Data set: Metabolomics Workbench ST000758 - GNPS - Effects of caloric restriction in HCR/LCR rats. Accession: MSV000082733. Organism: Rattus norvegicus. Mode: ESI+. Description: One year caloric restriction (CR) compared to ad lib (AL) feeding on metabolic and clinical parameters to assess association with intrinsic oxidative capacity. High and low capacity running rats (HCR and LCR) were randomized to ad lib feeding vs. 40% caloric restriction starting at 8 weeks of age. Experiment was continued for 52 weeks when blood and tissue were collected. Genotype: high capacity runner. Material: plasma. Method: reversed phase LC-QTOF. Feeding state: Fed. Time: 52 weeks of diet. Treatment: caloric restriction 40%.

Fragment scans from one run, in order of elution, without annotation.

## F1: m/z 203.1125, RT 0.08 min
m/e | relative abundance
---: | ---:
82.9930 | 7700
101.0030 | 10000
101.9401 | 954
119.0125 | 3293
142.9648 | 502
143.0083 | 2795
143.0463 | 5215
151.0657 | 677
161.0185 | 866
161.0316 | 667
161.0562 | 4631
168.1004 | 817
170.0951 | 719

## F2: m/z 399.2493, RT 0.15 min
m/e | relative abundance
---: | ---:
98.9802 | 424
114.9180 | 217
173.0977 | 266
199.0703 | 1361
213.0580 | 360
225.1082 | 909
243.1010 | 420
251.0043 | 320
256.9634 | 3381
256.9855 | 216
274.9713 | 707
294.9966 | 463
299.1616 | 5396
338.9654 | 4380
381.3218 | 789
399.2471 | 10000

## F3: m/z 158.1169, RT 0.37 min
m/e | relative abundance
---: | ---:
58.0679 | 117
74.0958 | 132
98.0980 | 1600
98.9678 | 459
114.0532 | 821
140.0674 | 819
158.1178 | 10000

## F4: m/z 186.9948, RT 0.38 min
m/e | relative abundance
---: | ---:
104.9931 | 10000
112.8962 | 1976
186.9954 | 2418

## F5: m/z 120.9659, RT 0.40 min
m/e | relative abundance
---: | ---:
53.0048 | 586
61.0398 | 10000
61.0644 | 5739
77.0363 | 642
79.9891 | 2617

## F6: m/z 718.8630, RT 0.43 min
m/e | relative abundance
---: | ---:
112.8962 | 1451
136.9398 | 754
218.9459 | 1404
234.9160 | 342
268.8234 | 812
276.9022 | 2256
292.8761 | 4668
300.9390 | 1136
300.9540 | 516
307.8841 | 391
308.8510 | 348
316.9323 | 706
318.9130 | 354
374.8761 | 863
382.9538 | 388
390.8440 | 784
398.9239 | 495
440.9008 | 505
440.9215 | 624
456.8783 | 2603
472.8510 | 969
480.9241 | 652
522.9051 | 453
538.7145 | 345
538.8837 | 5728
554.8541 | 1559
554.8727 | 583
554.9901 | 467
562.9282 | 881
562.9383 | 352
578.9107 | 953
620.7189 | 555
620.8894 | 1975
636.8721 | 500
690.2185 | 390
718.8658 | 10000

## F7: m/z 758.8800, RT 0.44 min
m/e | relative abundance
---: | ---:
136.9414 | 1251
218.9423 | 1985
234.9188 | 1289
284.9759 | 642
300.9452 | 2966
316.9194 | 3879
332.8879 | 529
382.9476 | 607
398.9213 | 1545
414.8937 | 673
464.9515 | 743
480.7550 | 527
480.9280 | 3865
496.8959 | 2307
562.7586 | 617
562.9238 | 1842
578.7411 | 506
578.9031 | 6680
594.8755 | 1664
594.9018 | 572
660.8956 | 2896
758.8821 | 10000

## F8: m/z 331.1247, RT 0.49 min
m/e | relative abundance
---: | ---:
104.9929 | 10000
109.1020 | 453
139.1112 | 555
171.1049 | 629
172.1029 | 1041
195.1351 | 740
260.2108 | 450
271.1025 | 9941
271.2650 | 447
277.2169 | 783
278.2215 | 3384
296.2308 | 2900
331.1231 | 8706

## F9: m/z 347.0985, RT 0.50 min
m/e | relative abundance
---: | ---:
120.9659 | 10000
287.0755 | 8062
347.0977 | 3809

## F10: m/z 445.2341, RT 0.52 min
m/e | relative abundance
---: | ---:
59.0624 | 2405
98.9769 | 209
136.9393 | 191
136.9737 | 251
180.9672 | 108
218.9415 | 132
219.0771 | 252
265.0950 | 248
325.0192 | 258
325.1054 | 572
325.1261 | 97
341.0035 | 380
343.1196 | 414
343.1532 | 133
385.0577 | 386
385.1281 | 141
403.1385 | 180
445.2302 | 10000

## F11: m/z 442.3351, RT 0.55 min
m/e | relative abundance
---: | ---:
59.0514 | 1187
117.0897 | 1055
175.1322 | 1625
177.1112 | 368
233.1759 | 947
327.2032 | 500
389.2290 | 436
425.3093 | 8853
442.3354 | 10000

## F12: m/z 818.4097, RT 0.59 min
m/e | relative abundance
---: | ---:
119.0861 | 1052
281.1378 | 492
387.1804 | 2382
404.2068 | 1354
415.2114 | 10000
432.2375 | 5073
818.4065 | 2148

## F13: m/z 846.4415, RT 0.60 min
m/e | relative abundance
---: | ---:
119.0863 | 1241
135.0807 | 406
281.1385 | 883
415.2104 | 10000
432.2370 | 4150
846.4379 | 1586

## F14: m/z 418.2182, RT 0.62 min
m/e | relative abundance
---: | ---:
92.0563 | 317
119.0853 | 7095
120.0896 | 5117
121.0927 | 1621
135.0797 | 661
136.0889 | 324
340.1606 | 706
358.1699 | 461
418.2243 | 10000

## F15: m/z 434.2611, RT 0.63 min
m/e | relative abundance
---: | ---:
107.0866 | 435
119.0859 | 5483
120.0893 | 3640
121.0926 | 898
135.0808 | 2130
136.0838 | 1443
137.0867 | 590
282.1419 | 667
283.1428 | 981
416.2151 | 469
417.2170 | 10000

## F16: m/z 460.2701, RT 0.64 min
m/e | relative abundance
---: | ---:
107.0855 | 218
119.0848 | 4229
135.0812 | 1315
281.1434 | 833
415.2103 | 4731
425.2157 | 229
443.2065 | 2720
460.2689 | 10000

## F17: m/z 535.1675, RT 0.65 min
m/e | relative abundance
---: | ---:
437.1970 | 458
453.1657 | 10000
535.1628 | 1042

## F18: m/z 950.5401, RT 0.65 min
m/e | relative abundance
---: | ---:
453.1686 | 2296
454.1689 | 1904
518.3246 | 10000
535.1541 | 486
536.1729 | 506
536.3337 | 9561
890.3762 | 511
950.5397 | 1206

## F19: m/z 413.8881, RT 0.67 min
m/e | relative abundance
---: | ---:
119.0859 | 10000
120.0898 | 2042
133.0667 | 1970
133.0769 | 537
263.1248 | 2268
279.1287 | 3892

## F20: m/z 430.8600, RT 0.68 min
m/e | relative abundance
---: | ---:
107.0832 | 1002
119.0846 | 5312
133.0648 | 10000
135.0798 | 2954
145.1025 | 700
147.0616 | 1057
261.1136 | 939
281.1341 | 1949
297.1342 | 3171
349.2928 | 815
395.2934 | 2021
413.1941 | 1477
413.3014 | 4529
414.1888 | 1478
415.2058 | 1924

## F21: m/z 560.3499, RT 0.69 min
m/e | relative abundance
---: | ---:
104.1074 | 480
184.0733 | 2612
524.3120 | 649
542.3225 | 10000

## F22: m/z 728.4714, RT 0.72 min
m/e | relative abundance
---: | ---:
119.0862 | 1118
281.1390 | 552
415.2112 | 10000
432.2371 | 4463

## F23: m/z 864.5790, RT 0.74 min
m/e | relative abundance
---: | ---:
119.0872 | 1781
133.0683 | 436
281.1369 | 997
295.1254 | 650
297.1339 | 634
298.1351 | 467
415.2111 | 10000
416.2079 | 1632
416.2242 | 838
417.2164 | 994
430.2385 | 538
432.2154 | 719
432.2373 | 4226
433.2422 | 1080
434.2526 | 563
437.1940 | 1401
448.1740 | 709
449.2065 | 1100
450.1842 | 1216
450.2342 | 1078
450.2692 | 505
450.2960 | 459
453.1652 | 3130
454.1697 | 1129

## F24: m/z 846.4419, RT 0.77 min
m/e | relative abundance
---: | ---:
119.0864 | 965
281.1388 | 665
415.2118 | 10000
432.2384 | 3323
846.4406 | 1241

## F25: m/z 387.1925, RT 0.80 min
m/e | relative abundance
---: | ---:
83.0504 | 757
175.0157 | 3684
227.0466 | 404
231.0781 | 697
258.0616 | 540
275.0684 | 1024
313.1198 | 2006
314.1228 | 6528
331.1297 | 9116
370.1855 | 8242
387.1933 | 10000

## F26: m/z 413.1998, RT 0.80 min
m/e | relative abundance
---: | ---:
105.0715 | 504
107.0840 | 339
119.0860 | 895
133.0648 | 8149
181.0977 | 331
256.9654 | 394
261.1100 | 795
263.1256 | 665
279.1194 | 4990
283.1761 | 483
395.1819 | 1572
395.2926 | 978
396.2263 | 653
396.3122 | 1796
413.1964 | 10000

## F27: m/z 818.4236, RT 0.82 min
m/e | relative abundance
---: | ---:
119.0856 | 471
281.1379 | 420
331.1295 | 1338
387.1916 | 10000
404.2186 | 2659
415.2119 | 4583
432.2382 | 1603
449.1464 | 740
522.2349 | 430
818.4250 | 2267

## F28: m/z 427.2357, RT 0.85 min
m/e | relative abundance
---: | ---:
59.0626 | 2405
133.0571 | 392
216.2048 | 191
281.1458 | 163
349.1964 | 121
365.2052 | 464
410.3185 | 394
427.2318 | 10000

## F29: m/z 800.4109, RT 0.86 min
m/e | relative abundance
---: | ---:
119.0857 | 1320
281.1366 | 778
313.1198 | 1101
369.1807 | 6123
386.2106 | 2512
415.2107 | 10000
432.2357 | 2690
453.1667 | 502
454.1636 | 445
800.4053 | 1906

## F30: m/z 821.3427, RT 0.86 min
m/e | relative abundance
---: | ---:
407.1364 | 1221
407.1824 | 2119
437.1910 | 3083
453.1656 | 10000
